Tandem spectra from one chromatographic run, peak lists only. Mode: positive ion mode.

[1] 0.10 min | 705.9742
"705.978","10"; "646.019","4"; "645.011","23"; "644.011","100"; "602.023","9"; "582.017","3"; "381.767","2"

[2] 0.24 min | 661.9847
"659.981","100"; "618.605","12"; "578.892","12"; "572.876","24"; "460.961","20"; "408.764","13"; "406.786","11"; "403.007","31"; "332.752","12"; "304.828","14"; "254.827","18"; "226.955","23"; "222.868","14"; "216.921","31"; "203.049","29"; "112.895","16"; "82.947","12"; "80.948","19"

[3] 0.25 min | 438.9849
"421.004","4"; "404.009","14"; "403.008","100"; "396.991","4"; "382.031","8"; "381.027","22"; "323.027","3"; "256.822","8"; "222.892","7"; "207.015","5"; "206.899","4"; "203.055","4"; "200.042","3"; "198.864","5"; "196.866","3"; "191.044","4"; "140.903","4"; "80.948","17"

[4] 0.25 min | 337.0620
"337.062","100"; "291.064","2"; "279.056","14"; "277.040","2"; "261.045","2"; "247.068","4"; "221.086","2"; "217.056","2"; "204.023","8"; "203.078","6"; "178.007","2"; "175.045","4"; "162.049","2"; "146.020","4"; "138.054","1"; "132.001","5"; "98.918","2"; "90.977","2"

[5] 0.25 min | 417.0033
"383.030","2"; "382.030","11"; "381.026","100"; "359.043","13"; "337.037","4"; "335.019","2"; "323.025","4"; "269.048","6"; "255.032","2"; "199.990","10"

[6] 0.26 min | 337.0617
"337.062","100"; "293.073","1"; "279.057","9"; "261.045","1"; "248.069","1"; "247.066","2"; "235.072","1"; "233.051","2"; "221.086","2"; "204.025","11"; "203.075","5"; "191.079","1"; "178.010","2"; "175.044","2"; "160.034","2"; "156.881","1"; "146.019","1"; "132.005","2"

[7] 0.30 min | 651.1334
"651.132","26"; "438.983","2"; "403.005","3"; "360.044","8"; "359.043","65"; "317.088","2"; "316.084","12"; "315.080","100"; "269.047","4"; "203.054","5"

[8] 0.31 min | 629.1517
"629.151","9"; "338.060","14"; "337.062","100"; "316.081","2"; "315.080","17"; "279.057","3"

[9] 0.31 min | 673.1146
"673.116","100"; "602.907","3"; "460.975","6"; "454.955","9"; "418.977","6"; "403.013","8"; "396.995","6"; "382.027","10"; "381.024","33"; "359.043","7"; "338.066","14"; "337.061","73"; "316.083","7"; "315.080","49"; "279.054","4"; "255.031","3"; "204.025","3"; "203.052","10"

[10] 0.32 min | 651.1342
"651.132","24"; "438.979","2"; "403.003","6"; "381.022","3"; "361.029","3"; "360.043","10"; "359.043","80"; "355.029","3"; "353.029","3"; "337.069","3"; "316.086","12"; "315.079","100"; "219.024","2"; "203.052","4"

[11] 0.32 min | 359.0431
"359.043","100"; "357.007","1"; "331.044","1"; "321.931","2"; "315.049","3"; "301.039","7"; "287.061","2"; "269.047","14"; "255.033","5"; "222.918","1"; "204.027","2"; "199.986","2"; "178.036","2"; "178.011","1"; "175.046","2"; "146.018","1"; "133.006","2"; "132.003","5"

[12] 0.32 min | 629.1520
"629.153","9"; "338.065","12"; "337.061","100"; "315.080","16"

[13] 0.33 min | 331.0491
"331.048","100"; "306.067","14"; "305.063","28"; "296.309","5"; "288.022","6"; "287.055","28"; "270.034","5"; "269.042","9"; "261.078","13"; "243.064","26"; "225.050","12"; "211.106","7"; "201.053","6"; "164.916","6"; "158.009","5"; "149.968","7"; "134.025","7"; "115.038","6"

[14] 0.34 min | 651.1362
"651.137","23"; "649.109","3"; "555.943","3"; "525.477","3"; "460.954","4"; "403.007","4"; "396.991","4"; "381.018","3"; "360.050","7"; "359.160","3"; "359.043","64"; "337.064","13"; "317.080","4"; "316.085","13"; "315.079","100"; "315.041","5"; "203.056","5"; "96.919","3"

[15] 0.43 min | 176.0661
"176.066","100"; "159.083","4"; "130.031","12"; "128.983","7"; "116.070","10"

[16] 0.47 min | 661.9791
"661.976","11"; "659.985","66"; "622.032","100"; "577.855","10"; "559.041","9"; "530.995","10"; "490.951","10"; "478.997","10"; "429.877","11"; "405.012","9"; "375.013","17"; "372.858","12"; "315.075","14"; "287.058","11"; "278.012","16"; "250.979","9"; "241.033","11"; "198.083","9"

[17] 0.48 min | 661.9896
"659.982","100"; "659.375","6"; "627.148","6"; "622.033","41"; "557.540","6"; "544.532","10"; "513.503","5"; "470.037","6"; "369.040","11"; "369.010","15"; "353.019","7"; "332.992","7"; "315.082","35"; "285.093","10"; "221.090","13"; "203.051","6"; "187.960","10"; "160.038","14"

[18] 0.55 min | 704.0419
"667.971","3"; "646.015","12"; "645.011","25"; "644.882","4"; "644.803","3"; "644.012","100"; "643.822","3"; "553.826","3"; "544.954","4"; "542.999","6"; "535.993","3"; "484.870","4"; "460.936","4"; "451.020","5"; "359.031","5"; "305.063","4"; "83.022","4"; "80.948","10"

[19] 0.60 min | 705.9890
"705.995","7"; "670.984","4"; "665.979","3"; "646.020","10"; "645.025","15"; "644.012","100"; "643.936","4"; "621.049","4"; "582.018","4"; "571.034","4"; "455.986","4"; "444.958","4"; "333.189","3"; "316.132","4"; "315.071","4"; "206.900","4"; "203.050","4"; "83.021","4"

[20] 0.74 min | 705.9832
"705.975","12"; "665.721","2"; "648.872","3"; "646.007","4"; "645.014","17"; "644.936","3"; "644.563","3"; "644.010","100"; "544.802","2"; "465.333","3"; "432.966","3"; "348.317","7"; "265.052","3"; "212.061","3"; "155.034","3"

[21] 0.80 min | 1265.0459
"1187.518","7"; "1096.519","8"; "1090.441","5"; "1069.812","10"; "1059.117","6"; "1054.766","12"; "931.296","6"; "910.626","4"; "892.489","4"; "855.291","6"; "828.790","4"; "664.666","4"; "645.007","38"; "644.126","5"; "644.006","100"; "584.798","6"; "427.150","7"; "129.052","8"

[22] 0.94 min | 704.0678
"650.013","4"; "645.015","22"; "644.010","100"; "643.928","2"; "643.540","3"; "540.763","2"; "460.875","3"; "82.942","3"

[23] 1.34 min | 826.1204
"769.118","8"; "736.930","7"; "706.968","8"; "644.025","15"; "643.950","11"; "626.684","9"; "623.066","12"; "623.027","9"; "622.030","100"; "519.865","6"; "456.901","6"; "331.949","11"; "249.069","9"; "206.096","16"; "205.093","25"; "205.050","9"; "188.074","21"; "175.040","8"

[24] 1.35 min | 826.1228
"764.732","4"; "747.012","3"; "706.876","4"; "697.848","3"; "659.768","4"; "623.043","8"; "622.033","100"; "540.991","4"; "475.997","3"; "458.879","4"; "455.987","4"; "363.415","4"; "249.057","8"; "221.062","6"; "207.063","4"; "205.097","42"; "189.080","4"; "188.069","23"

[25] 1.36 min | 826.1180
"762.238","2"; "689.161","3"; "624.043","5"; "623.030","12"; "622.028","100"; "621.513","3"; "547.143","3"; "540.017","3"; "523.743","2"; "427.094","2"; "353.389","2"; "348.671","2"; "299.978","2"; "217.001","2"; "205.098","27"; "188.069","25"; "135.008","4"

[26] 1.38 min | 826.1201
"644.000","3"; "623.029","13"; "622.029","100"; "621.936","4"; "621.411","3"; "477.990","3"; "351.964","3"; "250.072","2"; "249.062","4"; "227.088","3"; "206.101","7"; "205.097","34"; "190.076","2"; "189.074","2"; "188.070","24"; "146.059","4"; "145.109","2"

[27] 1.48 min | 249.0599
"241.002","100"; "161.043","84"

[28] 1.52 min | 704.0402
"645.024","14"; "644.013","100"; "603.033","3"; "602.031","4"; "564.494","3"; "383.020","2"

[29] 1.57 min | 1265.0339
"1248.219","4"; "1153.697","5"; "1146.490","5"; "1118.079","8"; "997.996","8"; "961.848","8"; "937.741","7"; "927.778","7"; "860.848","6"; "849.894","8"; "713.081","4"; "646.030","14"; "645.018","31"; "644.009","100"; "643.931","8"; "638.112","5"; "250.060","5"; "216.925","6"

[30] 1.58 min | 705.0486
"646.023","4"; "645.012","33"; "644.011","100"; "566.769","2"; "418.800","2"; "378.937","2"; "83.020","5"

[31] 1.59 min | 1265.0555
"1222.687","6"; "1205.769","3"; "1198.641","4"; "1155.681","4"; "1138.221","4"; "645.008","11"; "644.011","100"; "643.960","14"; "595.979","4"

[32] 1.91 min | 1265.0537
"1174.634","5"; "1165.936","4"; "1133.825","7"; "1122.568","6"; "1042.700","5"; "994.977","4"; "933.724","6"; "915.905","8"; "879.207","5"; "811.613","10"; "775.620","8"; "750.705","10"; "736.293","7"; "646.022","4"; "645.038","10"; "645.004","10"; "644.010","100"; "140.065","6"

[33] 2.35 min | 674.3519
"674.350","42"; "636.724","7"; "614.833","6"; "597.236","7"; "570.892","8"; "552.889","7"; "552.579","6"; "506.242","8"; "505.246","12"; "504.239","43"; "491.764","6"; "403.233","10"; "360.930","7"; "332.651","7"; "262.949","6"; "261.121","13"; "245.131","13"; "244.130","100"

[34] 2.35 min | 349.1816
"349.181","100"; "339.008","7"; "329.117","5"; "304.016","5"; "288.008","6"; "280.998","10"; "262.992","5"; "245.979","7"; "244.976","6"; "226.968","8"; "181.018","6"; "167.092","10"; "138.055","6"; "80.948","5"

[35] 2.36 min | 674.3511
"674.361","51"; "653.219","10"; "550.691","8"; "538.126","12"; "532.815","9"; "504.245","40"; "504.209","10"; "489.530","9"; "448.898","9"; "433.221","8"; "408.193","9"; "392.943","8"; "301.924","11"; "245.134","12"; "244.129","100"; "227.103","9"; "195.085","8"; "148.070","10"

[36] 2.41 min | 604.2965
"604.295","100"; "490.233","8"; "489.231","25"; "461.243","12"; "450.913","6"; "443.206","5"; "342.177","5"; "330.906","6"; "326.173","21"; "262.126","6"; "261.122","13"; "246.120","6"; "233.131","12"; "227.106","9"; "217.133","5"; "197.124","6"; "183.149","5"; "169.132","14"

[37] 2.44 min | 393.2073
"393.210","100"; "378.237","3"; "369.144","7"; "367.013","5"; "347.969","6"; "346.797","7"; "337.998","10"; "334.915","4"; "331.212","11"; "325.005","8"; "324.981","8"; "289.975","8"; "281.082","8"; "270.965","4"; "259.089","5"; "205.099","5"; "179.094","9"; "178.049","6"

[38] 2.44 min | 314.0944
"314.095","100"; "298.075","5"; "284.187","4"; "266.094","14"; "255.017","10"; "248.901","9"; "238.097","5"; "209.019","8"; "192.917","11"; "186.923","9"; "150.092","8"; "149.060","7"; "137.135","12"

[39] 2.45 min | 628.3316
"628.324","44"; "625.046","32"; "573.305","8"; "560.301","7"; "502.912","9"; "496.914","10"; "488.451","21"; "416.261","7"; "416.210","16"; "415.220","100"; "372.981","9"; "315.011","10"; "303.152","13"; "302.127","11"; "284.120","14"; "274.086","7"; "197.135","8"; "105.852","9"

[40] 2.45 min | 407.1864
"407.187","100"; "405.258","5"; "389.123","9"; "384.902","7"; "349.181","10"; "346.881","4"; "338.919","5"; "316.053","5"; "288.192","10"; "261.160","4"; "225.080","10"; "208.904","8"; "200.035","9"; "191.084","8"; "180.053","5"; "175.119","5"; "113.037","12"; "82.950","14"

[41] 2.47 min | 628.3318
"626.024","18"; "625.044","15"; "624.982","10"; "610.323","9"; "502.739","8"; "477.020","14"; "419.058","11"; "415.695","8"; "415.219","100"; "414.351","11"; "383.157","9"; "355.103","9"; "319.173","10"; "298.819","9"; "284.127","14"; "214.117","10"; "141.102","10"; "83.021","12"

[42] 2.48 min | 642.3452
"642.348","19"; "608.987","12"; "607.004","18"; "597.023","12"; "556.479","12"; "539.761","11"; "520.925","14"; "492.893","12"; "473.231","12"; "472.237","100"; "372.976","11"; "367.030","16"; "355.157","12"; "345.012","14"; "343.075","12"; "314.999","23"; "226.949","13"; "226.120","44"

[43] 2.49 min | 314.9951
"314.995","100"; "288.926","23"; "266.075","35"; "256.114","17"; "212.867","25"; "196.085","55"; "195.998","17"

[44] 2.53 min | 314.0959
"314.097","100"; "300.074","7"; "290.917","5"; "274.051","3"; "266.093","3"; "243.047","5"; "242.100","5"; "238.095","4"; "213.009","7"; "186.922","8"; "84.878","5"

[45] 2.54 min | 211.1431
"211.144","100"; "187.984","11"; "149.059","9"; "144.000","10"

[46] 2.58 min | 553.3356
"553.336","100"; "550.277","8"; "458.068","10"; "448.893","7"; "441.265","11"; "440.257","19"; "432.860","7"; "413.108","8"; "343.204","9"; "315.130","9"; "230.147","7"; "229.156","65"; "211.139","13"; "202.878","7"; "185.112","7"; "183.148","10"; "154.930","8"; "148.060","9"

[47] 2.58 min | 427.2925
"361.183","8"; "345.106","9"; "330.879","7"; "312.227","7"; "291.114","10"; "261.127","10"; "241.034","10"; "217.147","6"; "216.142","20"; "215.139","100"; "213.157","10"; "212.150","7"; "197.126","9"; "193.000","8"; "185.170","9"; "182.066","11"; "174.029","10"; "169.134","6"

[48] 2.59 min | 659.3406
"659.341","55"; "657.335","24"; "558.891","8"; "556.740","9"; "530.283","8"; "512.296","7"; "489.238","42"; "476.840","9"; "415.235","17"; "400.748","9"; "336.899","8"; "332.967","8"; "316.180","8"; "268.170","12"; "246.125","24"; "245.113","100"; "230.112","13"; "218.134","10"

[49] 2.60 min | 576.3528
"576.351","100"; "534.733","10"; "461.279","13"; "456.262","10"; "385.207","13"; "353.212","11"; "342.989","9"; "327.204","11"; "326.208","32"; "325.895","11"; "261.020","9"; "251.148","43"; "223.156","37"; "211.143","16"; "200.107","10"; "197.129","9"; "169.134","15"; "116.068","15"

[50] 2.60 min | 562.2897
"562.292","12"; "484.135","6"; "449.043","7"; "360.199","15"; "358.899","6"; "354.175","6"; "314.124","7"; "301.220","8"; "299.967","7"; "272.110","6"; "230.160","18"; "229.155","100"; "204.098","6"; "185.091","11"; "175.106","20"; "130.083","9"; "128.952","6"; "105.051","7"

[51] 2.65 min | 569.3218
"569.319","100"; "548.195","6"; "529.670","5"; "524.913","6"; "519.785","7"; "506.868","5"; "468.246","11"; "449.046","6"; "443.944","6"; "368.922","8"; "339.203","6"; "272.888","6"; "231.097","7"; "230.112","46"; "226.122","5"; "213.085","8"; "155.075","5"; "84.078","6"

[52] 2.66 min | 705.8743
"703.893","11"; "695.874","4"; "655.606","4"; "646.021","7"; "645.010","11"; "644.012","100"; "642.965","4"; "635.214","6"; "610.693","4"; "587.629","5"; "568.327","3"; "462.054","5"; "428.254","4"; "420.735","4"; "420.223","3"; "355.209","5"; "219.085","4"; "169.128","4"

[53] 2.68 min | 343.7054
"333.140","39"; "330.064","30"; "312.132","37"; "311.128","63"; "311.069","72"; "297.111","33"; "296.098","100"; "285.125","37"; "278.156","33"; "267.106","48"; "249.076","36"; "239.085","31"; "237.081","30"; "198.060","57"; "197.102","40"; "183.957","39"; "150.074","32"; "138.088","58"

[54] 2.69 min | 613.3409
"613.344","100"; "611.520","7"; "608.527","7"; "596.743","7"; "566.020","7"; "508.811","5"; "502.762","6"; "486.994","6"; "482.970","8"; "429.997","6"; "427.187","7"; "384.102","5"; "374.953","8"; "347.909","6"; "341.183","6"; "324.122","4"; "290.113","7"; "135.004","3"

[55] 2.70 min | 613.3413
"613.335","100"; "611.323","7"; "611.176","9"; "550.136","8"; "529.806","13"; "452.924","8"; "434.934","8"; "432.754","8"; "408.952","7"; "402.985","8"; "376.991","10"; "343.096","7"; "316.189","20"; "252.857","6"; "230.118","10"; "206.892","10"; "152.892","8"; "82.943","7"

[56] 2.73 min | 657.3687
"657.368","100"; "554.580","9"; "552.949","11"; "546.464","15"; "545.213","10"; "538.925","9"; "538.888","8"; "536.067","10"; "535.872","9"; "530.978","9"; "528.677","10"; "497.868","6"; "444.720","11"; "431.984","8"; "427.252","7"; "335.160","9"; "319.001","12"; "216.924","10"

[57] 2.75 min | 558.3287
"555.251","8"; "528.282","7"; "518.838","8"; "502.968","9"; "500.859","5"; "411.198","9"; "410.929","7"; "402.848","6"; "383.134","6"; "383.005","8"; "367.999","8"; "362.202","10"; "361.193","11"; "360.195","100"; "264.157","6"; "263.142","42"; "162.025","6"; "83.024","8"

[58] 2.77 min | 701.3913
"701.383","17"; "684.240","4"; "661.237","3"; "645.008","11"; "644.952","3"; "644.012","100"; "643.919","4"; "643.729","4"; "624.960","4"; "580.756","3"; "579.824","3"; "565.151","4"; "488.137","4"; "410.937","4"; "370.107","7"; "358.092","5"; "216.020","5"; "175.036","3"

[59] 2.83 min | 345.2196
"330.179","6"; "328.118","5"; "296.102","5"; "254.010","8"; "223.153","5"; "200.052","5"; "199.063","6"; "198.059","100"; "179.027","15"; "168.102","32"; "165.015","5"; "163.074","5"; "152.104","6"; "151.099","87"; "150.093","14"; "149.071","12"; "136.076","50"; "120.081","9"

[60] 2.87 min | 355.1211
"355.126","100"; "353.127","5"; "337.176","8"; "312.947","5"; "305.865","5"; "297.149","48"; "283.118","12"; "282.122","26"; "268.145","5"; "255.151","7"; "253.119","5"; "240.103","5"; "196.117","8"; "183.104","5"; "167.068","8"; "162.080","12"; "149.064","11"; "122.061","5"

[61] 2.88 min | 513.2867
"495.125","8"; "486.269","10"; "455.257","10"; "427.277","11"; "414.719","21"; "414.220","24"; "356.143","18"; "346.060","10"; "324.063","11"; "302.883","8"; "292.171","12"; "278.161","9"; "246.115","17"; "245.115","100"; "216.173","9"; "199.143","20"; "196.111","9"; "130.049","8"

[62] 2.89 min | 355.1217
"355.124","100"; "328.110","11"; "311.188","8"; "298.146","11"; "297.148","56"; "296.146","14"; "290.909","11"; "283.125","25"; "282.120","12"; "281.117","13"; "267.142","11"; "260.021","8"; "254.132","7"; "252.113","10"; "251.083","10"; "202.974","6"; "149.068","17"; "136.047","10"

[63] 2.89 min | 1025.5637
"1025.566","100"; "979.821","9"; "947.691","7"; "829.083","7"; "828.444","26"; "827.432","49"; "811.664","7"; "782.474","16"; "781.457","38"; "723.798","9"; "644.022","10"; "615.190","8"; "583.321","14"; "555.328","8"; "526.303","10"; "455.275","9"; "429.976","7"; "246.132","8"

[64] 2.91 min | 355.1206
"355.122","100"; "341.137","7"; "329.129","6"; "300.996","5"; "298.149","17"; "297.147","31"; "296.138","17"; "282.120","49"; "281.109","5"; "268.121","5"; "267.136","6"; "266.131","6"; "177.027","6"; "174.190","10"; "164.052","8"; "158.973","6"; "149.077","8"; "87.098","7"

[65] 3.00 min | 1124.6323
"1124.634","100"; "949.296","10"; "928.525","10"; "927.498","25"; "926.505","52"; "818.678","7"; "794.113","6"; "782.471","12"; "781.458","14"; "682.394","7"; "644.027","10"; "584.358","7"; "583.325","16"; "496.965","7"; "455.268","16"; "344.178","8"; "342.179","11"; "247.124","6"

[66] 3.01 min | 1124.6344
"1124.634","100"; "1090.451","5"; "1054.267","5"; "1005.684","6"; "928.484","5"; "927.494","14"; "926.495","35"; "926.431","5"; "782.456","13"; "781.455","25"; "644.020","11"; "583.323","11"; "554.338","8"; "498.843","6"; "456.259","6"; "455.270","8"; "230.101","4"; "143.051","5"

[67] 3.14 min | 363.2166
"363.216","100"; "361.237","7"; "361.196","7"; "327.200","23"; "279.171","6"; "269.190","8"; "269.154","8"; "265.160","7"; "241.163","7"; "239.151","7"; "207.119","6"; "195.021","6"; "163.110","6"; "159.117","9"; "145.098","6"; "131.085","16"; "121.062","15"; "120.080","7"

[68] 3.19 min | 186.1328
"186.132","15"; "182.136","15"; "181.126","46"; "180.999","9"; "165.118","7"; "164.119","18"; "163.115","100"; "145.102","41"; "144.993","10"; "143.017","10"; "127.095","29"; "119.996","8"; "118.947","7"; "115.050","12"; "107.052","7"; "93.038","15"; "84.964","8"; "75.028","14"

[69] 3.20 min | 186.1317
"181.126","9"; "169.793","6"; "165.108","11"; "164.118","11"; "163.117","100"; "163.078","5"; "145.103","30"; "142.970","10"; "115.960","10"; "107.052","7"; "103.056","10"; "99.064","14"; "93.038","12"; "84.954","11"; "75.028","12"; "75.012","10"

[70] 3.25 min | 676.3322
"643.913","9"; "610.684","11"; "595.930","9"; "502.067","9"; "501.314","12"; "499.501","10"; "485.374","10"; "483.294","25"; "482.297","100"; "476.375","9"; "468.412","10"; "464.282","34"; "453.286","9"; "442.918","10"; "408.721","10"; "339.272","13"; "220.064","11"; "147.083","8"

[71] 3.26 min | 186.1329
"186.130","40"; "181.125","26"; "179.979","8"; "164.118","8"; "163.115","100"; "145.106","15"; "140.949","7"; "128.094","5"; "127.093","35"; "107.053","15"; "93.035","13"; "91.053","6"; "89.047","9"; "77.004","7"; "75.025","8"

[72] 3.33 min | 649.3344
"649.339","17"; "605.336","6"; "567.428","5"; "485.158","4"; "432.217","3"; "396.201","4"; "359.150","3"; "340.800","3"; "320.164","4"; "319.155","7"; "261.159","3"; "251.086","3"; "229.080","5"; "219.134","100"; "158.907","3"; "156.104","14"; "151.054","4"; "147.113","4"

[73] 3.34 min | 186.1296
"186.132","6"; "182.126","15"; "181.124","34"; "164.120","18"; "163.113","100"; "163.084","8"; "163.004","6"; "149.058","8"; "146.105","6"; "145.105","33"; "143.999","6"; "127.095","38"; "121.068","9"; "103.058","7"; "97.047","5"; "89.042","11"; "75.026","6"

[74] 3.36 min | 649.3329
"596.215","10"; "569.181","12"; "504.781","10"; "437.180","9"; "420.184","10"; "397.033","11"; "388.938","11"; "387.216","10"; "385.115","11"; "340.088","11"; "336.076","9"; "301.149","10"; "229.089","13"; "220.132","13"; "219.132","100"; "173.135","26"; "156.099","52"; "95.120","15"

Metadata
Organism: Homo sapiens
Acquired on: maXis
Preparation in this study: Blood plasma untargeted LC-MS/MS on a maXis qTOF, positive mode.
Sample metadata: clinical group: after antibiotics; material: blood plasma; time: 120 min after dosing; method: LC-MS/MS positive mode maXis; treatment: probe drugs (omeprazole, dextromethorphan, caffeine, midazolam)
Study: INN - Drug Metabolism Blood
Repository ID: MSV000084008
